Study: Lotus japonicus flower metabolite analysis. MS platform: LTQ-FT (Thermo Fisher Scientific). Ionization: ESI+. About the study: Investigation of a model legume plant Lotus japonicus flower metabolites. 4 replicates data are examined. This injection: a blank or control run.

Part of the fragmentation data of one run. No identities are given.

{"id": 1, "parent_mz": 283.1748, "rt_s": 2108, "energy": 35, "msms": [[239.1441, 100], [133.0742, 8], [177.0289, 6], [89.0936, 4]]}

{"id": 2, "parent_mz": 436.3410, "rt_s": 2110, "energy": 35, "msms": [[390.9296, 100], [392.0309, 11], [394.9160, 4], [303.0457, 3], [414.8000, 3], [149.0539, 3], [417.0717, 3], [388.9958, 3], [419.1972, 3], [278.9668, 2]]}

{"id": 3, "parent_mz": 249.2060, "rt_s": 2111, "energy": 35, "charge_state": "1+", "msms": [[173.0134, 100], [114.9997, 32], [174.0327, 15], [117.0162, 15], [204.9669, 9], [230.9375, 7], [174.9787, 7], [101.1231, 5], [232.9254, 3], [116.0180, 3], [222.8053, 3], [209.1202, 2]]}

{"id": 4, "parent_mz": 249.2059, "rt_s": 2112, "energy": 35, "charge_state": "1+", "msms": [[172.9698, 100], [114.9495, 32], [116.9684, 15], [174.0184, 12], [205.0376, 9], [100.9373, 6], [174.9313, 5], [230.9306, 4], [116.0313, 3], [232.9843, 3]]}

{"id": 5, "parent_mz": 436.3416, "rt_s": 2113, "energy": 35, "msms": [[390.9258, 100], [392.0150, 13], [394.8833, 5], [149.1045, 3], [416.7650, 3], [418.2186, 3], [389.0345, 2]]}

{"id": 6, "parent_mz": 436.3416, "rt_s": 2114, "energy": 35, "msms": [[390.9869, 100], [390.3346, 13], [391.9912, 11], [394.9668, 4], [388.9639, 3], [417.1121, 3], [419.1376, 3], [149.0721, 2], [302.8536, 2]]}

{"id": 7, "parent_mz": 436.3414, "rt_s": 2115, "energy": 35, "msms": [[390.8989, 100], [391.9994, 12], [394.9618, 3], [389.0775, 3], [303.2418, 2], [148.9522, 2]]}

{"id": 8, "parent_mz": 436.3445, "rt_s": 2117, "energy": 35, "msms": [[390.8772, 100], [392.0483, 10], [416.8735, 3], [388.8163, 2], [414.9773, 2]]}

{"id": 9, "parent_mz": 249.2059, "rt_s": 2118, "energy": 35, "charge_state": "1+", "msms": [[173.0063, 100], [114.9782, 36], [174.1109, 13], [117.0968, 12], [205.1257, 8], [175.1346, 7], [101.1029, 6], [230.9647, 5], [116.1021, 4], [233.0924, 2], [222.9149, 2]]}

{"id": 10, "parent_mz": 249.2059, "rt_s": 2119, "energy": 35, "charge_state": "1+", "msms": [[172.9744, 100], [114.9436, 33], [117.0551, 14], [174.0633, 11], [205.0479, 8], [175.0453, 7], [101.0254, 5], [230.9799, 5], [116.0370, 4]]}

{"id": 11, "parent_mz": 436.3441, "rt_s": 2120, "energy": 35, "msms": [[390.9168, 100], [391.9723, 12], [149.1647, 3], [260.1554, 3], [303.0412, 2]]}

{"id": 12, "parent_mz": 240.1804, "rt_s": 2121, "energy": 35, "msms": [[195.0811, 100], [133.0740, 31], [89.0491, 12], [177.0885, 7], [196.0856, 5], [151.1326, 3]]}

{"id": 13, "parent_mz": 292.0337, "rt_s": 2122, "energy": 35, "msms": [[250.9954, 100], [245.1197, 7], [274.9417, 4], [273.9164, 2], [237.0940, 2], [268.7787, 2]]}

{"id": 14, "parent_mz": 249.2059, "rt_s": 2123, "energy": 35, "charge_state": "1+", "msms": [[173.0075, 100], [114.9753, 29], [174.1316, 13], [117.1147, 11], [204.9484, 11], [175.1012, 8], [101.1407, 6], [230.9491, 5], [233.0595, 3], [133.0052, 2]]}

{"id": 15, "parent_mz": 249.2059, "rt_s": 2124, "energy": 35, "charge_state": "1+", "msms": [[173.0120, 100], [114.9710, 29], [116.9728, 13], [174.0308, 12], [204.9698, 11], [175.0236, 8], [100.9969, 6], [230.9556, 5], [233.0238, 3], [191.0391, 2], [115.9634, 2]]}

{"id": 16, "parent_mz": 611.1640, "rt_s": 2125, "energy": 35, "msms": [[303.0483, 100], [354.9597, 31], [464.9637, 26], [355.9071, 11], [267.1256, 7], [356.9529, 6], [304.0636, 4], [281.0631, 3], [592.0459, 3], [448.8513, 2], [564.7671, 2]]}

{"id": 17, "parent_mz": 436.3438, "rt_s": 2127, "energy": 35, "msms": [[390.8990, 100], [392.0849, 8], [416.9947, 4]]}

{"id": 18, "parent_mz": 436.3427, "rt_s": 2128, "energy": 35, "msms": [[390.9503, 100], [392.0461, 8], [389.0096, 3], [149.0918, 3], [394.9230, 2], [303.2284, 2]]}

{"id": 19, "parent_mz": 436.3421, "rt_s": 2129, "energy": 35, "msms": [[390.9305, 100], [391.9047, 14], [149.0458, 3], [303.0353, 2]]}

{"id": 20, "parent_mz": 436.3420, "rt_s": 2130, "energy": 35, "msms": [[390.9660, 100], [391.9478, 11], [303.1843, 2]]}

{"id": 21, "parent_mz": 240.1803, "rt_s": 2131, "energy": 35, "msms": [[195.0826, 100], [133.0235, 29], [89.0566, 13], [177.1064, 6], [196.1416, 6], [151.0950, 2]]}

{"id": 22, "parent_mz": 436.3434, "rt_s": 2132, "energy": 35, "msms": [[390.9566, 100], [392.0002, 14], [149.0962, 3], [417.2631, 3], [419.0711, 3], [303.1734, 2]]}

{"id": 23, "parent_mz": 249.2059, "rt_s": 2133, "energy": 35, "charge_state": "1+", "msms": [[173.0164, 100], [114.9932, 35], [117.1120, 14], [174.0512, 13], [205.0247, 11], [175.0122, 7], [231.0083, 4], [116.0762, 4], [101.1186, 4], [233.1207, 2]]}

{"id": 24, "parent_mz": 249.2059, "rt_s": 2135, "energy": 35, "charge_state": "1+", "msms": [[173.0028, 100], [115.0511, 34], [117.0451, 12], [174.0084, 10], [205.0373, 9], [101.0054, 7], [174.9240, 7], [230.9555, 5], [116.0332, 2], [132.9279, 2]]}

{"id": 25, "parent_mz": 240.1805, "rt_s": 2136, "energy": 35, "msms": [[195.1497, 100], [133.0370, 32], [89.0308, 12], [177.0744, 6], [196.2206, 6], [151.0469, 3]]}

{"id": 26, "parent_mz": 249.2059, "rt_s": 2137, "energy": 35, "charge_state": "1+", "msms": [[173.0061, 100], [114.9266, 35], [117.0817, 14], [204.9935, 11], [173.9982, 10], [100.9831, 5], [230.8937, 5], [174.9690, 5], [115.9391, 3], [233.0215, 2]]}

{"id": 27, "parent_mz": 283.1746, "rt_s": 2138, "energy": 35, "msms": [[239.1101, 100], [132.9957, 8], [177.0527, 5], [89.0567, 4]]}

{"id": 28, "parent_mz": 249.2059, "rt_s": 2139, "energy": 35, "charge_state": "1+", "msms": [[172.9792, 100], [115.0013, 29], [116.9631, 12], [174.0057, 11], [204.9829, 8], [174.9447, 7], [101.0832, 7], [230.9545, 6]]}

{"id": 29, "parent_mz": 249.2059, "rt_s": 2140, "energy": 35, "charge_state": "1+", "msms": [[173.0155, 100], [114.9981, 32], [117.0474, 13], [174.0172, 11], [204.9802, 9], [175.0504, 7], [101.0626, 6], [230.9021, 5], [233.0782, 2]]}

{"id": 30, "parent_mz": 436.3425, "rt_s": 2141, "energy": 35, "msms": [[390.9018, 100], [391.9341, 8], [303.2236, 3], [389.0354, 3], [419.3338, 2]]}

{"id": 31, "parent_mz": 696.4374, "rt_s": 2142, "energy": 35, "msms": [[679.2024, 100], [680.2415, 22], [397.1273, 4], [309.0953, 3], [591.2656, 3], [650.8241, 3], [649.0032, 3], [565.3718, 3], [649.7957, 3], [573.2439, 3], [677.0107, 2], [560.4926, 2], [415.4068, 2], [635.2521, 2], [353.0778, 2], [355.3634, 2]]}

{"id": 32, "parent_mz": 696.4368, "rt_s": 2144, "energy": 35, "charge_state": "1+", "msms": [[679.1250, 100], [680.1486, 26], [397.0306, 3], [591.1675, 3], [265.1284, 3], [663.6479, 2], [353.1193, 2], [440.9557, 2], [650.7345, 2], [648.9645, 2], [485.2017, 2]]}

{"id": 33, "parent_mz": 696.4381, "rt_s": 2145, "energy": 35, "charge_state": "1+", "msms": [[679.1852, 100], [680.1870, 32], [309.0540, 5], [440.9347, 3], [353.0320, 3], [265.0345, 3], [529.1374, 3], [635.1724, 2], [484.9445, 2]]}

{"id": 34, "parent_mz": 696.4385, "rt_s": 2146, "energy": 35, "msms": [[679.1179, 100], [680.3268, 24], [635.0271, 3], [441.0705, 3], [397.1710, 3], [591.3771, 3], [265.1399, 3], [309.0105, 3], [529.2216, 2], [485.0822, 2], [352.9898, 2]]}

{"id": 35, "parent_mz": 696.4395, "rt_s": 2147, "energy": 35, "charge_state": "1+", "msms": [[679.1772, 100], [680.1827, 31], [485.2120, 4], [635.3361, 3], [573.1589, 3], [353.1521, 3], [265.1671, 3], [661.0729, 2]]}

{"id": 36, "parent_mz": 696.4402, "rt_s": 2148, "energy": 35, "msms": [[679.2061, 100], [680.2096, 22], [635.2778, 5], [264.9648, 4], [397.0322, 3], [353.0780, 3], [573.1482, 2]]}

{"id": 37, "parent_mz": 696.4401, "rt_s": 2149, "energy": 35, "msms": [[679.1543, 100], [680.2714, 32], [309.0887, 5], [573.1510, 4], [221.0692, 3], [635.0847, 3], [529.1284, 3], [353.2621, 3], [661.1653, 3], [264.9979, 2], [591.0719, 2], [397.0501, 2], [650.5250, 2], [648.9317, 2], [630.3210, 2]]}

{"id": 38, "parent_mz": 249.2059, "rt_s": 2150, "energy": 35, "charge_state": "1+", "msms": [[173.0191, 100], [115.0310, 38], [174.0386, 15], [117.0989, 15], [205.0941, 10], [175.1277, 8], [100.9111, 7], [231.0277, 5], [116.1040, 3], [233.0738, 2]]}

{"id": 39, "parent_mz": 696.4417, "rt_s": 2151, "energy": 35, "msms": [[679.2184, 100], [680.1509, 23], [353.0405, 4], [396.9807, 4], [650.7797, 4], [635.5266, 4], [221.0289, 4], [591.1840, 3], [573.0793, 3], [309.1017, 3], [547.2177, 3], [617.6285, 2], [639.9208, 2], [632.9375, 2], [660.6273, 2], [648.5087, 2], [327.2521, 2], [441.0639, 2]]}

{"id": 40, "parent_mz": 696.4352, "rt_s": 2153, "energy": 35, "msms": [[679.0657, 100], [680.2161, 27], [635.3532, 7], [440.9913, 6], [648.4399, 5], [309.2324, 4], [636.2546, 4], [352.9760, 4], [591.0339, 4], [654.8318, 3], [580.2765, 3], [638.0601, 3], [560.5547, 3], [558.9000, 3], [527.0931, 3], [485.1748, 3], [649.7007, 3], [650.6119, 3], [442.2350, 2], [414.8650, 2]]}

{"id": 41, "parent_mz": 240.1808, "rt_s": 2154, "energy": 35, "msms": [[195.0829, 100], [133.0568, 28], [88.9743, 10], [177.1251, 6], [196.1903, 6], [134.1208, 2]]}

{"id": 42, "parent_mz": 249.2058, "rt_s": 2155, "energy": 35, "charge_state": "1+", "msms": [[172.9615, 100], [114.9559, 35], [174.0280, 14], [117.0728, 14], [205.0425, 13], [230.9203, 6], [175.0623, 6], [233.0598, 4], [115.9228, 2], [222.7793, 2]]}

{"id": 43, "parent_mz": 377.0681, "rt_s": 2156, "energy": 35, "msms": [[357.0629, 100], [359.0104, 94], [334.9037, 11], [361.0737, 7], [331.0092, 7], [336.9875, 5], [340.9778, 5], [335.9100, 4], [360.1468, 4], [362.1154, 3], [330.1439, 3]]}

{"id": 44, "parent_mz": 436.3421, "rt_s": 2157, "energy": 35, "msms": [[390.9229, 100], [392.0166, 9], [149.1535, 4], [303.2233, 2], [400.9032, 2], [278.9024, 2], [419.0457, 2], [417.3578, 2]]}

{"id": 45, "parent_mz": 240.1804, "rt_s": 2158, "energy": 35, "msms": [[195.0517, 100], [133.0503, 29], [89.0349, 11], [196.1933, 6], [177.1344, 6], [134.1386, 3], [151.0253, 2]]}

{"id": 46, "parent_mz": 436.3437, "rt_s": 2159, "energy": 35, "msms": [[390.9386, 100], [392.1024, 13], [388.8794, 4], [288.9988, 4], [418.2724, 3], [303.0540, 3], [416.9141, 2], [393.6763, 2]]}

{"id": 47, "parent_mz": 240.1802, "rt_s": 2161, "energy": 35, "msms": [[195.1164, 100], [133.0232, 29], [89.0232, 12], [176.9761, 7], [196.1286, 5], [134.0969, 3], [151.1650, 3]]}

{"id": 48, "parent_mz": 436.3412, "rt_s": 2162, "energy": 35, "msms": [[390.8545, 100], [391.8831, 8], [388.9562, 3], [419.0308, 3], [278.7542, 2]]}

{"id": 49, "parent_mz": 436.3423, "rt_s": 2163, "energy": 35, "msms": [[390.9348, 100], [392.0670, 12], [388.9004, 4], [303.0552, 4], [417.0645, 2]]}

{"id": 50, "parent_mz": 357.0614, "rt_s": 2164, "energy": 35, "msms": [[339.0979, 100], [340.0740, 32], [341.0221, 18], [325.0494, 13], [341.9533, 5], [326.1050, 4], [342.8553, 3], [338.2435, 2], [311.1036, 2], [315.0313, 2]]}

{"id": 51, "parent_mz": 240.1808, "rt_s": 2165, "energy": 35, "msms": [[195.0911, 100], [133.0359, 28], [88.9760, 12], [196.0748, 6], [177.0774, 6]]}
